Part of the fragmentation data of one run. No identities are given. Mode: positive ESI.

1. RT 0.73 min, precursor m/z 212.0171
94.0652	5
119.0605	6
156.9743	4
158.9901	10
168.9746	3
170.9901	13
174.9850	41
189.0006	100
190.0005	7
194.0064	3
194.9660	6
198.0008	14
198.9847	4
212.0167	14

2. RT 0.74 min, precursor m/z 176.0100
78.9972	8
97.0076	34
106.9920	45
111.0233	4
113.9637	7
119.0283	4
125.0025	100
128.9507	12
137.0389	46
146.9613	8
148.0184	5
153.9370	9
158.0029	24
176.0134	14

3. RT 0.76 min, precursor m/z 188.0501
78.9972	12
97.0077	74
106.9921	8
120.0237	14
125.0026	16
130.0080	24
137.0389	10
147.0233	47
148.0183	34
156.9745	6
158.9902	16
165.0340	100
170.9901	29
174.9850	62

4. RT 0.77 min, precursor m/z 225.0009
158.9904	4
165.0340	7
170.9906	5
173.0059	12
174.9850	27
184.9694	100
185.0055	13
185.9695	6
189.0007	38
196.9616	15
203.0163	57
212.0169	10
214.9724	14
224.9993	4

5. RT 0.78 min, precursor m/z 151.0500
78.9972	13
92.9002	8
93.0128	10
97.0077	62
111.0233	100
119.0284	8
120.0237	28
123.9645	13
128.0193	13
128.9894	29
134.0392	10
137.0390	67
137.9898	51
138.0341	35

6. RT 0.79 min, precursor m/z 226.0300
100.1122	56
173.0059	20
174.9852	23
184.9695	67
185.0058	22
185.9692	23
186.9798	20
189.0006	63
194.9662	70
203.0163	100
208.9556	47
208.9817	22
209.1651	17
212.9321	53

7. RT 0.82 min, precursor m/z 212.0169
88.0758	7
158.9902	9
168.9746	9
170.9902	11
174.9850	43
182.9898	5
184.9688	6
189.0006	100
190.0005	8
194.0059	4
194.9660	12
198.0008	14
198.9848	14
212.0168	15

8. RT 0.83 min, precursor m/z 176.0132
78.9973	8
90.9478	8
97.0077	33
106.9920	46
113.9638	5
125.0026	100
128.9508	11
130.9790	7
132.9947	7
137.0390	42
146.9614	8
148.9897	7
158.0030	24
176.0134	14

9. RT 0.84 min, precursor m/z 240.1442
128.9511	7
169.9325	11
178.9711	16
183.9121	12
184.9693	9
194.9653	10
198.9850	10
201.9227	12
208.9554	11
212.9323	35
217.9543	13
222.9613	100
224.9393	9
226.9236	7

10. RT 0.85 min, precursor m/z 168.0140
90.9476	6
99.0032	9
105.9350	12
105.9630	7
111.0234	10
116.9663	11
123.9453	12
123.9644	9
125.0027	6
126.9556	6
130.9819	46
144.9976	100
145.9978	10
149.9616	7

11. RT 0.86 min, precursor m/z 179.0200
84.9599	100
97.0077	20
102.9702	20
111.0233	20
125.0027	11
133.0171	25
139.0185	8
147.0232	10
151.0281	21
157.0180	26
161.0129	32
165.0339	24
174.9850	28
179.0234	33

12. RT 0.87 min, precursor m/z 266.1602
103.0390	16
137.0391	6
181.9331	6
191.0495	6
194.9662	32
201.9227	7
203.9390	6
208.9556	38
226.9660	6
234.9526	13
239.0022	6
248.9677	17
256.9406	6
266.1600	100

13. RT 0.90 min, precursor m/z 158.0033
78.9972	12
97.0077	42
106.9920	49
125.0025	100
128.9506	2
148.0185	2

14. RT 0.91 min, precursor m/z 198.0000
78.9972	3
97.0077	8
106.9920	31
125.0026	61
156.9745	8
158.0030	33
168.9745	5
174.9850	100
175.9845	7
176.0134	19
179.9905	4
184.9694	9
198.0009	34

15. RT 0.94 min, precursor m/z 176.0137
78.9972	5
97.0077	25
106.9920	46
125.0026	100
128.9507	8
130.0079	2
135.9453	4
146.9614	6
148.0185	4
153.9561	3
158.0030	25
176.0135	15

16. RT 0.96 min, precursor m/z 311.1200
131.0866	9
204.1026	12
248.0923	8
260.9317	10
265.1174	10
267.1332	28
276.0866	10
288.9284	84
293.1128	40
293.1451	16
294.0983	27
294.1367	8
295.1300	8
311.1232	100

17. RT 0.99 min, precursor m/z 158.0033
78.9972	11
97.0076	40
106.9919	48
125.0025	100
128.9506	7
135.9453	3
146.9613	4
148.0184	2
153.9559	2

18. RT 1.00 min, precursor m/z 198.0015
78.9972	3
97.0076	10
106.9920	35
125.0025	72
156.9745	7
158.0030	35
174.9850	100
175.9844	7
176.0133	21
179.9902	4
198.0008	32

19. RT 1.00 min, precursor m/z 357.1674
113.0837	2
130.0862	2
156.1022	3
211.1065	1
223.1441	1
225.1363	3
239.1381	4
254.1625	19
255.1650	3
268.1167	1
298.1528	2
323.1129	1
340.1049	2
357.1660	100

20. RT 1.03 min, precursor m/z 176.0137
78.9972	5
88.9685	3
97.0076	24
106.9919	47
125.0025	100
128.9507	13
130.0079	2
135.9453	6
146.9613	10
148.0184	3
153.9559	4
158.0029	25
171.0263	5
176.0134	15

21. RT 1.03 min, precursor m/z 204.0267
105.9350	5
125.0027	5
126.0914	5
128.9508	11
139.9820	7
146.9616	7
153.0159	5
163.9401	22
171.0265	15
173.0061	4
181.0107	100
181.9508	17
182.0122	10
182.9900	17

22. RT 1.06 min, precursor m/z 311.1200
110.0603	7
136.0756	7
159.0811	9
166.0723	40
180.0882	7
237.1116	7
248.0927	11
260.9327	27
266.1012	13
270.9180	9
288.9280	72
293.1125	40
294.0989	25
311.1232	100

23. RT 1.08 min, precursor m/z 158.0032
78.9972	11
97.0076	38
106.9919	46
125.0025	100
128.9506	9
135.9453	4
146.9612	6
148.0183	2
153.9558	3

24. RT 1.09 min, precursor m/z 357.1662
96.0807	1
130.0864	2
139.0991	1
156.1022	3
211.1051	1
223.1443	2
225.1364	3
239.1391	3
242.1031	1
254.1622	18
255.1655	4
298.1514	2
342.1425	1
357.1658	100

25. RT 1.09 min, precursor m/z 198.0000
78.9972	3
97.0076	9
100.0758	2
106.9920	33
125.0025	68
156.9746	8
158.0029	37
174.9849	100
175.9844	6
176.0133	22
179.9902	4
198.0008	34

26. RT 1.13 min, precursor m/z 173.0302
97.0076	4
99.0033	10
114.0549	2
122.0192	60
128.0705	6
128.9507	4
132.0036	22
132.0657	6
142.0499	3
148.9771	5
149.9405	2
149.9794	3
150.0142	100
151.0182	4

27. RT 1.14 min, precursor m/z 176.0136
78.9972	6
88.9685	3
97.0076	23
106.9919	45
125.0025	100
125.9608	2
128.9507	16
135.9453	7
146.9613	12
148.0185	3
153.9559	5
158.0029	26
158.9615	3
176.0133	15

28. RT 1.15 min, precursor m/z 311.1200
131.0854	8
209.1178	9
248.0909	17
249.1236	8
260.9318	19
265.1182	10
267.1337	10
276.0868	18
288.9282	78
293.1128	45
293.1470	8
294.0972	25
295.1280	8
311.1224	100

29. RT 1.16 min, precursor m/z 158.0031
78.9972	11
90.9477	2
97.0076	41
106.9919	47
125.0025	100
125.9609	2
128.9506	9
135.9453	5
146.9612	7
148.0184	2
153.9559	4
158.0029	2

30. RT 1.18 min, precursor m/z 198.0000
78.9972	3
97.0076	9
106.9920	31
125.0025	61
156.9747	7
158.0030	34
174.9850	100
175.9844	6
176.0133	19
179.9902	4
198.0009	34

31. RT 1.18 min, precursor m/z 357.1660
130.0863	2
156.1023	2
225.1376	1
239.1399	2
242.1032	1
254.1625	16
255.1664	4
293.0675	2
294.0977	2
323.0768	2
323.1121	2
339.1232	2
340.1050	4
357.1663	100

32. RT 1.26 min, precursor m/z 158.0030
78.9972	11
88.9684	2
90.9476	2
97.0076	41
106.9919	48
125.0024	100
125.9609	3
128.9506	11
135.9452	5
146.9612	7
148.0183	2
153.9558	4

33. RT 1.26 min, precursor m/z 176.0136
78.9972	5
88.9685	3
97.0076	23
106.9920	44
125.0026	100
125.9609	3
128.9508	19
135.9454	8
146.9614	12
148.0185	4
153.9560	6
158.0030	24
158.9615	3
176.0134	15

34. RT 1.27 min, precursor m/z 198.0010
78.9971	2
97.0077	9
100.0757	2
106.9920	30
125.0026	64
156.9747	7
158.0030	35
174.9850	100
175.9845	7
176.0134	21
179.9904	4
198.0009	33

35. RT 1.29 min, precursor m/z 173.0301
97.0076	3
99.0033	11
114.0550	3
122.0192	63
128.0705	10
132.0036	22
132.0655	9
142.0494	3
148.9770	4
149.9405	2
149.9790	2
150.0142	100
151.0183	4
156.0654	4

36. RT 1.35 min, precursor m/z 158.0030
78.9972	10
88.9685	2
90.9477	2
97.0076	39
106.9919	46
107.9504	2
125.0025	100
125.9608	3
128.9507	11
135.9453	6
146.9613	8
153.9559	4

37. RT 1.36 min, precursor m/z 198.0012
78.9972	2
97.0077	8
106.9920	27
125.0026	52
156.9746	7
158.0030	29
174.9850	100
175.9845	7
176.0134	16
179.9904	4
198.0009	34

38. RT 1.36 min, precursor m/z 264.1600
142.0862	1
144.0654	5
170.0804	1
176.1084	1
219.1147	1
220.0974	1
222.9621	5
223.9204	1
246.1112	1
247.1082	11
247.1438	3
248.0914	1
248.1294	1
264.1593	100

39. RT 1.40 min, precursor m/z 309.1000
119.0857	5
124.0754	5
204.1025	4
220.0966	4
258.9370	13
264.1271	5
265.1187	15
268.9210	16
286.9317	100
291.0956	13
291.1336	24
292.0811	15
292.1183	5
293.1139	6

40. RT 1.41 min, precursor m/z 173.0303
96.0442	3
97.0077	4
99.0033	9
114.0549	3
122.0192	58
128.0706	12
132.0035	21
132.0658	10
142.0500	4
148.9773	4
149.9788	3
150.0143	100
151.0176	5
156.0649	3

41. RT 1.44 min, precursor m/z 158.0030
78.9972	11
88.9685	2
90.9477	3
97.0076	41
106.9919	47
125.0024	100
125.9608	3
128.9506	12
135.9452	6
146.9612	8
148.0183	2
153.9558	4

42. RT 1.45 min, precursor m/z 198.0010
78.9973	2
97.0076	7
100.0757	2
106.9920	27
125.0025	52
156.9747	7
158.0029	29
174.9850	100
175.9845	7
176.0133	17
179.9904	5
198.0008	34

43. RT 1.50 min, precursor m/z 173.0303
96.0444	3
99.0033	12
100.0392	4
114.0552	3
122.0193	61
128.0707	15
132.0036	23
132.0656	14
142.0498	3
148.9774	3
149.9791	3
150.0143	100
151.0178	5
156.0658	5

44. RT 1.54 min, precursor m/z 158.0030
78.9972	11
88.9685	2
90.9477	3
97.0076	41
106.9919	47
125.0025	100
125.9609	3
128.9506	12
135.9453	6
146.9612	8
148.0184	2
153.9559	5

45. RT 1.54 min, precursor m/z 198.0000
78.9972	2
97.0077	9
100.0757	2
106.9920	31
125.0025	61
156.9746	7
158.0029	32
174.9850	100
175.9847	7
176.0133	21
179.9905	4
198.0008	33

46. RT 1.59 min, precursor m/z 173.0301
97.0077	3
99.0033	10
100.0393	3
114.0551	3
122.0192	61
128.0706	10
132.0036	20
132.0655	12
142.0502	3
148.9771	4
149.9812	3
150.0142	100
151.0184	4
156.0652	4

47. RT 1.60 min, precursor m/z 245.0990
84.9598	2
85.0286	5
86.0965	4
100.0756	3
111.0444	3
140.0701	2
152.0699	3
165.0556	2
170.0814	3
181.0988	3
204.9284	3
222.9315	5
240.9786	3
245.0994	100

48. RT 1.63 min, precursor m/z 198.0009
78.9971	2
97.0076	9
100.0757	3
106.9919	29
125.0025	58
156.9746	6
158.0029	30
166.0856	2
174.9849	100
175.9845	6
176.0132	18
179.9902	4
198.0007	35

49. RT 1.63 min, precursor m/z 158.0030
78.9972	10
88.9685	2
90.9477	3
97.0076	41
106.9919	47
107.9504	2
125.0024	100
125.9609	3
128.9506	12
135.9452	6
146.9612	9
153.9558	5

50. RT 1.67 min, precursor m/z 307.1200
95.0493	26
104.8913	20
125.0601	23
126.0546	36
153.1390	20
167.0826	27
228.0714	22
263.1364	26
273.0981	27
289.1189	98
291.1332	100

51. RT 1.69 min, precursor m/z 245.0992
84.0803	3
85.0286	4
86.0966	4
93.0698	4
97.0646	3
99.0435	3
100.0759	3
123.0915	3
136.0740	3
138.0546	4
169.0488	3
192.0349	3
222.9347	3
245.0993	100

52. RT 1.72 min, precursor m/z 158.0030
78.9972	10
88.9685	2
90.9477	2
97.0076	40
106.9919	45
107.9504	2
125.0025	100
125.9608	3
128.9506	13
135.9453	7
146.9613	9
148.0185	2
153.9559	5

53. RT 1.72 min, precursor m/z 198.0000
78.9972	3
97.0076	9
100.0758	3
106.9920	28
125.0026	60
156.9747	7
158.0030	32
174.9850	100
175.9844	7
176.0134	19
179.9904	4
198.0009	33

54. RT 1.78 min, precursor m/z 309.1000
131.0857	5
218.0819	7
218.1183	5
247.1077	5
258.9373	8
263.1010	8
264.1257	6
265.1196	7
268.9205	19
286.9313	100
291.0970	25
291.1331	22
292.1173	22
293.1136	8

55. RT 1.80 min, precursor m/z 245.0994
85.0285	7
86.0966	6
100.0758	5
111.0441	7
112.0755	5
124.0213	8
128.0703	4
138.0548	4
152.0706	4
170.0806	5
204.9265	5
205.0504	4
222.9350	7
245.0988	100

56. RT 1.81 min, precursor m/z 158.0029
78.9972	10
88.9685	2
90.9477	3
97.0076	41
106.9919	45
107.9503	2
125.0025	100
125.9609	3
128.9506	13
135.9453	6
146.9612	9
153.9559	5

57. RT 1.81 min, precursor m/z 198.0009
78.9972	3
97.0076	10
100.0758	3
106.9920	29
125.0025	61
156.9749	8
158.0029	34
166.0864	3
174.9850	100
175.9843	6
176.0133	20
179.9904	4
198.0008	33

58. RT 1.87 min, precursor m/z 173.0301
97.0076	3
99.0033	10
122.0192	61
130.9664	2
132.0035	21
148.9771	2
150.0142	100
151.0179	5

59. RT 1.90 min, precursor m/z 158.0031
78.9972	10
88.9685	2
90.9477	3
97.0076	41
106.9919	46
107.9504	2
125.0025	100
125.9609	3
128.9506	13
135.9453	6
146.9612	9
148.0184	2
153.9558	5

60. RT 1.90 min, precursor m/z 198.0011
78.9973	3
97.0076	10
100.0757	3
106.9920	37
125.0025	71
135.0807	2
156.9747	8
158.0030	35
166.0864	6
174.9850	100
175.9843	7
176.0133	22
179.9899	3
198.0008	35

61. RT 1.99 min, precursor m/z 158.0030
78.9972	10
88.9684	2
90.9477	3
97.0076	41
106.9919	46
125.0024	100
125.9608	3
128.9506	12
135.9452	6
146.9612	8
153.9558	5

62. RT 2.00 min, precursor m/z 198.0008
78.9971	3
97.0076	11
100.0757	3
106.9919	38
125.0025	78
135.0804	2
156.9748	7
158.0029	42
166.0864	9
174.9850	100
175.9845	6
176.0133	24
179.9906	4
198.0008	35

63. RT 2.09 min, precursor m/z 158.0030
78.9972	9
88.9685	2
90.9477	3
97.0076	40
106.9919	46
125.0025	100
125.9609	3
128.9506	12
135.9453	6
146.9612	9
148.0184	2
153.9559	5

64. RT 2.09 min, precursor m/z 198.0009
78.9972	4
97.0076	13
100.0758	3
106.9920	45
125.0025	89
135.0804	3
156.9747	7
158.0030	48
166.0863	10
174.9850	100
175.9845	7
176.0134	29
179.9903	4
198.0009	34

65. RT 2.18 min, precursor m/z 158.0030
78.9972	9
88.9685	2
90.9477	3
97.0076	41
106.9919	47
107.9504	2
125.0025	100
125.9609	3
128.9506	13
135.9453	7
146.9613	9
148.0184	2
153.9559	5

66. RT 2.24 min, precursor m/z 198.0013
78.9971	3
97.0076	13
100.0758	4
106.9920	47
125.0026	99
135.0806	4
153.0909	2
156.9749	7
158.0030	53
174.9850	100
175.9845	6
176.0133	29
179.9908	4
198.0008	34

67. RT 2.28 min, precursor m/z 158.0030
78.9972	9
88.9685	2
90.9476	3
97.0076	40
106.9919	45
107.9504	2
125.0025	100
125.9609	3
126.0059	2
128.9506	13
135.9453	6
146.9613	9
148.0184	2
153.9559	4

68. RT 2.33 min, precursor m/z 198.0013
78.9972	5
97.0076	13
100.0756	5
106.9920	48
107.0855	3
125.0025	100
135.0805	6
156.9749	7
158.0030	51
174.9850	93
175.9844	6
176.0133	30
179.9903	3
198.0009	31

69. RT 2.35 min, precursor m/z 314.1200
124.0755	54
161.0961	55
205.0862	31
208.0959	24
223.0960	25
233.0804	25
233.1170	22
252.1240	26
261.1112	26
279.0901	50
279.1233	49
296.1131	57
297.0963	56
314.1222	100

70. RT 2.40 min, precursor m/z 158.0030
78.9972	10
88.9685	2
90.9477	3
97.0076	41
106.9919	45
107.9504	2
125.0025	100
125.9609	3
128.9506	12
135.9453	6
146.9612	9
148.0184	3
153.9559	5

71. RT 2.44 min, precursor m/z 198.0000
78.9973	4
93.0700	4
97.0077	14
100.0757	4
106.9920	48
107.0856	3
125.0026	100
135.0805	5
156.9749	6
158.0030	56
174.9850	91
175.9849	5
176.0134	32
198.0009	31

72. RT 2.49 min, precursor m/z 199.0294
88.9685	10
97.0077	16
106.9920	47
125.0026	100
125.9609	7
128.9507	63
135.9454	20
146.9614	43
153.9561	14
158.0031	51
158.9612	19
176.0135	28
176.9820	35
194.9914	8

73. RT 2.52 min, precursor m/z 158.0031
78.9972	10
88.9685	2
90.9477	3
97.0076	41
106.9920	46
125.0025	100
125.9610	3
128.9507	12
135.9454	7
146.9613	8
148.0185	2
153.9560	5

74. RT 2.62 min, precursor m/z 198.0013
78.9972	3
97.0077	14
100.0757	4
106.9920	51
107.0855	4
125.0025	100
135.0806	5
153.0912	4
156.9749	5
158.0030	52
174.9850	75
175.9845	5
176.0133	31
198.0009	25

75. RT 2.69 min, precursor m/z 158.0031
78.9973	10
88.9686	2
90.9478	3
97.0077	42
106.9920	46
107.9504	2
125.0026	100
125.9610	3
128.9507	13
135.9454	6
146.9613	9
148.0185	2
153.9560	4

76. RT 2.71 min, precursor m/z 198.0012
78.9972	4
97.0077	14
100.0757	4
106.9920	50
107.0856	4
125.0026	100
135.0804	8
153.0911	4
156.9748	4
158.0030	56
174.9851	69
175.9844	4
176.0135	32
198.0009	23

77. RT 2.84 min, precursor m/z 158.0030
78.9973	10
88.9686	2
90.9478	3
97.0077	41
106.9920	45
107.9505	2
125.0026	100
125.9610	3
128.9507	12
135.9454	6
146.9614	8
148.0185	2
153.9560	4

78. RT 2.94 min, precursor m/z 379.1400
95.0493	23
111.0443	9
227.1064	9
303.1333	17
315.1240	26
316.1182	10
334.1327	27
343.1223	10
344.1158	20
361.0929	11
361.1349	31
362.1283	51
362.1674	10
379.1416	100

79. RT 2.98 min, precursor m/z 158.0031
78.9973	9
88.9685	2
90.9477	3
97.0077	40
106.9920	44
107.9505	2
125.0026	100
125.9610	3
128.9507	13
135.9454	6
146.9614	8
148.0186	2
153.9560	5

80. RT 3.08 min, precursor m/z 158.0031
78.9972	9
88.9685	2
90.9478	3
97.0077	40
106.9920	45
107.9505	2
125.0026	100
125.9611	3
128.9507	13
135.9454	7
146.9613	9
148.0184	2
153.9560	5

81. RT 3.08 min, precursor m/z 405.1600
83.0495	14
95.0493	16
126.0664	14
163.0757	14
181.0862	15
286.1023	100
307.1164	17
325.0913	16
335.1108	16
353.1234	31
387.1068	13
387.1540	15
388.1015	17
388.1452	15

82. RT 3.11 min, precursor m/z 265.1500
124.0758	3
130.0496	3
173.0959	4
192.1021	4
204.1032	3
206.1187	3
219.1501	25
220.0976	8
230.1180	6
247.1065	6
247.1444	100
248.0928	10
248.1257	23
248.1503	14

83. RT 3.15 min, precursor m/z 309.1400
202.1220	21
203.1062	21
230.1177	22
246.1129	32
247.1449	20
263.1386	20
264.1212	27
265.1550	45
286.9317	30
291.1327	35
291.9832	24
292.0826	20
292.1187	55
309.1407	100

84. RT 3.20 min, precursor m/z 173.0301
97.0077	3
99.0033	11
100.1120	3
104.0087	2
122.0193	63
123.0228	2
132.0036	22
146.0601	2
148.9768	3
150.0143	100
151.0178	4
173.0303	2

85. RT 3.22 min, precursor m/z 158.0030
78.9972	10
88.9685	3
90.9477	3
97.0076	41
106.9920	45
107.9505	2
125.0025	100
125.9609	3
128.9507	12
135.9453	6
146.9613	9
148.0185	2
153.9559	5

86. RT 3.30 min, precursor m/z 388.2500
89.0598	100
133.0859	69
177.1125	18
203.1066	7
215.1073	7
247.0967	7
261.1118	8
289.1070	11
307.1177	14
335.1137	15
353.0880	9
353.1255	20
371.1323	9
371.2284	19

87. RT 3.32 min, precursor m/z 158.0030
78.9973	9
90.9477	3
97.0077	40
106.9920	44
107.9505	2
125.0026	100
125.9610	3
128.9507	12
135.9454	6
146.9614	8
148.0186	2
153.9561	4

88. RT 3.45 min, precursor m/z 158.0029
78.9972	9
88.9685	2
90.9477	2
97.0076	41
106.9919	44
107.9503	2
125.0025	100
125.9609	3
128.9506	12
135.9452	6
146.9612	9
148.0184	2
153.9558	5

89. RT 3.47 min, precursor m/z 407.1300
109.0649	7
199.1115	7
227.1065	8
299.1282	8
343.1179	15
344.1528	8
361.1307	8
362.1244	7
389.1276	21
389.1683	7
390.1191	21
390.1583	20
391.1491	7
407.1299	100

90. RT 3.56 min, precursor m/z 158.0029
78.9972	10
88.9685	2
90.9477	3
97.0076	42
106.9919	47
107.9504	2
125.0025	100
125.9609	3
128.9507	12
135.9453	6
146.9613	9
148.0185	2
153.9558	5
158.0029	2

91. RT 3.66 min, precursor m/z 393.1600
95.0492	8
229.1230	8
243.1030	12
312.1246	8
329.1389	21
331.1570	7
348.1465	16
357.1349	15
358.1324	18
361.1378	14
375.1078	14
375.1489	31
376.1412	36
393.1550	100

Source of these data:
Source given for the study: environmental samples
Acquired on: Q Exactive
Preparation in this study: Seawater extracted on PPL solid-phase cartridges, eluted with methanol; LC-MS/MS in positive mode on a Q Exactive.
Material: seawater dissolved organic matter
Method: positive mode
Extract: PPL solid-phase extraction
Title: Marine DOM Hawaii K-Bay Survey
Keywords: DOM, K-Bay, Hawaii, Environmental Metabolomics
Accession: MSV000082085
